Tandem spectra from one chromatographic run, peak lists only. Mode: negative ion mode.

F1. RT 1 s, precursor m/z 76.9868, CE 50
| m/z | Abund [%] |
| --- | --- |
| 59.984 | 100 |
| 76.987 | 4 |

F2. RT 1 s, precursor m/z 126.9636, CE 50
| m/z | Abund [%] |
| --- | --- |
| 126.964 | 100 |
| 106.949 | 3 |
| 97.102 | 3 |
| 56.003 | 3 |
| 56.001 | 2 |

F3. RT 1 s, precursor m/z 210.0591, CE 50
| m/z | Abund [%] |
| --- | --- |
| 141.001 | 100 |
| 63.961 | 39 |
| 210.059 | 11 |
| 64.969 | 8 |
| 93.033 | 5 |

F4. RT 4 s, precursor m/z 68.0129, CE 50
| m/z | Abund [%] |
| --- | --- |
| 68.013 | 100 |
| 50.002 | 40 |
| 65.997 | 5 |

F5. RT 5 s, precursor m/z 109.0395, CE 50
| m/z | Abund [%] |
| --- | --- |
| 67.029 | 100 |
| 109.040 | 78 |
| 65.013 | 25 |
| 82.029 | 18 |
| 77.100 | 14 |

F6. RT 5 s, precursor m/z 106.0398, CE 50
| m/z | Abund [%] |
| --- | --- |
| 106.040 | 100 |
| 65.997 | 49 |
| 100.909 | 44 |
| 77.010 | 39 |

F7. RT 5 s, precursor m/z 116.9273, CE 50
| m/z | Abund [%] |
| --- | --- |
| 116.927 | 100 |
| 99.925 | 47 |
| 90.009 | 15 |
| 73.028 | 3 |
| 60.026 | 1 |
| 98.955 | 1 |

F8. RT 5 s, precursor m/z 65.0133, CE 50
| m/z | Abund [%] |
| --- | --- |
| 65.013 | 100 |
| 53.718 | 3 |
| 60.787 | 2 |
| 61.801 | 2 |
| 53.626 | 2 |
| 63.133 | 2 |

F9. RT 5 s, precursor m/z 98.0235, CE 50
| m/z | Abund [%] |
| --- | --- |
| 98.024 | 100 |
| 68.650 | 8 |
| 96.207 | 8 |
| 73.318 | 8 |
| 73.241 | 8 |
| 75.940 | 7 |
| 73.365 | 7 |
| 85.168 | 7 |
| 80.481 | 7 |
| 93.693 | 7 |
| 90.747 | 7 |
| 72.356 | 6 |

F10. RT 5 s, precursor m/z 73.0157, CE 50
| m/z | Abund [%] |
| --- | --- |
| 55.595 | 100 |
| 67.138 | 90 |
| 65.108 | 89 |
| 70.000 | 85 |
| 55.543 | 81 |
| 55.862 | 80 |

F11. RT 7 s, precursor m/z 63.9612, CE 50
| m/z | Abund [%] |
| --- | --- |
| 63.991 | 100 |
| 63.961 | 1 |
| 64.018 | 1 |

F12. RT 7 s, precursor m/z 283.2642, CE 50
| m/z | Abund [%] |
| --- | --- |
| 283.264 | 100 |
| 265.254 | 4 |
| 263.238 | 1 |

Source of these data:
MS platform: Q Exactive
Preparation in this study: Cells on glass fiber filters extracted with 40:40:20 methanol:acetonitrile:water with 0.01% formic acid, dried, reconstituted in water; HILIC (SeQuant ZIC-pHILIC) LC-MS on Q Exactive HF-X, polarity switching, 60-900 m/z.
Sample: method: HILIC negative mode; run type: pooled QC; material: Bacterial cells; chromatography: HILIC; SeQuant ZIC- pHILIC (150 x 2.1mm,5um)
Dataset: Homarine catabolism: Ruegeria pomeroyi DSS-3 comparative metabolomics under homarine and glucose supported growth
